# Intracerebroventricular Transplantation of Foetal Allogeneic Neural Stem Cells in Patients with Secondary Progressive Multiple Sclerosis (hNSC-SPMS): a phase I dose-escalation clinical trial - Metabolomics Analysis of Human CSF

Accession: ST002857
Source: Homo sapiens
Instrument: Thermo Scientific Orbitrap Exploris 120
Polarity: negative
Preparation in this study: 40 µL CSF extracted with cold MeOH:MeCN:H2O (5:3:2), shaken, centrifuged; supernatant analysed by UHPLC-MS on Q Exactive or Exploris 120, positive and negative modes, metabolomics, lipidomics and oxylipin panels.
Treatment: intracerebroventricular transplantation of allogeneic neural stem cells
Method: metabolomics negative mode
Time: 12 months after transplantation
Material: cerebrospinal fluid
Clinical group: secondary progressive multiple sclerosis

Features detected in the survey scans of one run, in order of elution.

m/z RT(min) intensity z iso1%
821.0029 0.70 4.9e5 - -
710.9685 0.70 4.3e5 - -
553.0117 0.70 2.7e5 - -
658.9551 0.70 1.8e5 - -
164.0717 0.71 1.3e6 - -
546.9625 0.71 9.6e5 - -
480.9905 0.71 6.9e5 - -
778.9920 0.71 5.1e5 - -
246.0747 0.71 4.6e5 - -
562.9939 0.71 2.5e5 - -
750.9606 0.71 2.0e5 - -
388.9586 0.71 1.9e5 - -
731.0331 0.71 1.7e5 - -
830.9483 0.71 5.6e5 - -
640.9640 0.71 5.3e5 - -
586.9552 0.71 4.3e5 - -
467.0112 0.71 3.7e5 - -
912.9515 0.71 3.5e5 - -
618.9348 0.71 3.0e5 - -
532.9467 0.71 2.6e5 - -
898.9355 0.71 2.5e5 - -
587.9814 0.71 2.4e5 - -
635.0145 0.71 2.4e5 - -
567.9854 0.71 2.1e5 - -
466.9750 0.71 2.0e5 - -
692.9191 0.71 1.7e5 - -
398.9874 0.72 1.2e6 - -
591.0249 0.72 8.3e5 1 17
738.9999 0.72 7.6e5 - -
620.9676 0.72 7.3e5 2 44
577.0097 0.72 6.2e5 - -
234.9812 0.72 4.2e5 - -
633.9557 0.72 3.9e5 - -
402.9742 0.72 3.8e5 - -
734.9285 0.72 3.3e5 - -
510.9799 0.72 2.9e5 - -
709.9789 0.72 2.9e5 - -
654.9615 0.72 2.7e5 - -
658.9760 0.72 2.3e5 - -
384.9718 0.72 2.3e5 - -
952.9435 0.72 2.3e5 - -
740.9788 0.72 2.0e5 - -
860.9955 0.72 1.9e5 - -
562.9367 0.72 1.4e5 - -
316.9844 0.72 1.3e6 - -
385.0081 0.72 9.7e5 - -
762.9610 0.72 9.5e5 - -
696.9891 0.72 9.2e5 1 28
428.0220 0.72 8.4e5 - -
464.9592 0.72 8.0e5 - -
844.9640 0.72 6.4e5 - -
884.9568 0.72 5.3e5 - -
661.9699 0.72 4.5e5 - -
288.9894 0.72 4.3e5 - -
152.9782 0.72 3.8e5 - -
721.9589 0.72 3.6e5 - -
628.4773 0.72 3.1e5 - -
668.9577 0.72 2.6e5 - -
346.9738 0.72 2.6e5 - -
476.9575 0.72 2.4e5 - -
302.9687 0.72 2.3e5 - -
546.9799 0.72 2.0e5 - -
846.9792 0.72 2.0e5 - -
647.9544 0.72 1.9e5 - -
796.9564 0.72 1.8e5 - -
490.9552 0.72 1.6e5 - -
672.9421 0.72 1.5e5 - -
74.9619 0.72 1.5e5 - -
75.0088 0.73 8.0e5 - -
764.9770 0.73 4.6e5 - -
613.9601 0.73 3.9e5 - -
452.9957 0.73 2.3e5 - -
553.9884 0.73 2.2e5 - -
592.4488 0.73 2.0e5 - -
369.9801 0.73 1.7e5 - -
507.1215 0.73 1.4e5 - -
831.9521 0.73 1.3e5 - -
615.9539 0.73 1.3e5 - -
666.9424 0.73 1.1e6 - -
748.9452 0.73 6.5e5 1 27
606.9704 0.73 6.4e5 - -
538.9647 0.73 5.4e5 - -
788.9380 0.73 4.9e5 - -
370.9923 0.73 4.4e5 - -
572.9586 0.73 4.0e5 - -
668.9774 0.73 3.6e5 - -
926.9674 0.73 3.5e5 - -
870.9409 0.73 3.5e5 - -
329.9878 0.73 3.4e5 - -
755.9533 0.73 3.3e5 - -
892.8861 0.73 2.7e5 - -
566.4705 0.73 2.5e5 - -
659.9348 0.73 2.2e5 - -
221.0019 0.73 2.0e5 - -
640.4580 0.73 2.0e5 - -
356.9768 0.73 2.0e5 - -
572.9178 0.73 1.9e5 - -
225.0243 0.73 1.6e5 - -
544.9452 0.73 1.6e5 - -
580.9717 0.73 1.6e5 - -
698.9477 0.73 1.5e5 - -
303.0050 0.74 9.3e5 - -
354.9611 0.74 8.7e5 - -
91.0221 0.74 8.2e5 - -
382.9560 0.74 6.8e5 - -
802.9535 0.74 6.6e5 1 32
639.9561 0.74 6.2e5 - -
411.9908 0.74 6.0e5 - -
659.9520 0.74 5.5e5 - -
442.9927 0.74 5.5e5 - -
706.9350 0.74 4.6e5 - -
575.9971 0.74 4.6e5 - -
950.9282 0.74 4.5e5 - -
671.9330 0.74 4.5e5 - -
504.9519 0.74 4.4e5 - -
576.9519 0.74 4.4e5 - -
726.9323 0.74 3.8e5 1 66
645.9366 0.74 3.4e5 - -
428.9770 0.74 3.2e5 - -
496.0096 0.74 2.9e5 - -
483.9658 0.74 2.6e5 - -
674.9567 0.74 2.5e5 - -
600.4642 0.74 2.5e5 - -
587.4758 0.74 2.4e5 - -
662.4716 0.74 2.4e5 - -
585.9461 0.74 2.3e5 - -
638.9291 0.74 2.2e5 - -
695.9630 0.74 2.0e5 - -
386.9429 0.74 1.9e5 - -
774.9214 0.74 1.8e5 - -
293.0117 0.74 1.7e5 - -
600.9707 0.74 1.2e6 - -
854.9095 0.74 4.9e5 - -
693.9461 0.74 4.0e5 - -
894.9018 0.74 3.7e5 - -
589.9301 0.74 2.5e5 - -
599.9340 0.74 2.3e5 - -
796.8674 0.74 2.1e5 - -
686.4323 0.74 1.7e5 - -
623.9236 0.74 4.0e5 - -
625.9407 0.74 3.9e5 1 47
551.9533 0.74 3.8e5 - -
763.9650 0.74 2.6e5 - -
429.0233 0.74 2.1e5 - -
736.9245 0.74 1.9e5 - -
722.9669 0.74 1.6e5 - -
517.4532 0.74 1.3e5 - -
638.9471 0.75 9.8e5 - -
786.9222 0.75 9.6e5 1 31
618.9508 0.75 6.3e5 - -
360.9895 0.75 6.2e5 - -
685.9309 0.75 4.6e5 - -
577.9495 0.75 4.6e5 - -
647.9716 0.75 4.3e5 - -
592.9548 0.75 4.0e5 - -
746.9284 0.75 3.2e5 - -
164.9781 0.75 3.1e5 - -
724.9156 0.75 2.9e5 - -
278.9865 0.75 2.8e5 - -
422.9486 0.75 2.8e5 - -
596.9200 0.75 2.8e5 - -
599.4565 0.75 2.7e5 - -
570.9239 0.75 2.1e5 - -
559.4626 0.75 2.1e5 - -
884.8982 0.75 1.8e5 - -
548.9286 0.75 1.8e5 - -
681.4593 0.75 1.6e5 - -
494.9952 0.75 1.6e5 - -
768.9410 0.75 1.3e5 - -
676.8884 0.75 1.1e5 - -
143.0212 0.75 8.3e5 - -
720.9503 0.75 7.8e5 - -
682.9739 0.75 7.6e5 - -
632.9487 0.75 7.4e5 - -
586.9742 0.75 7.0e5 - -
603.9278 0.75 6.0e5 - -
673.9501 0.75 5.9e5 - -
627.9758 0.75 5.8e5 - -
550.9458 0.75 5.6e5 - -
772.9065 0.75 5.3e5 1 29
744.9117 0.75 5.1e5 1 61
426.9614 0.75 4.8e5 - -
705.9262 0.75 4.4e5 - -
826.9151 0.75 4.4e5 1 55
548.9568 0.75 4.3e5 - -
707.9437 0.75 4.2e5 - -
604.9356 0.75 4.2e5 - -
142.9962 0.75 4.0e5 - -
719.9248 0.75 3.5e5 - -
908.9180 0.75 3.4e5 - -
656.9102 0.75 3.3e5 - -
561.9817 0.75 3.2e5 - -
529.9402 0.75 2.9e5 - -
524.9957 0.75 2.9e5 - -
728.8804 0.75 2.9e5 - -
936.9125 0.75 2.9e5 - -
543.9377 0.75 2.9e5 - -
658.0002 0.75 2.9e5 - -
812.8989 0.75 2.8e5 1 76
451.9834 0.75 2.7e5 - -
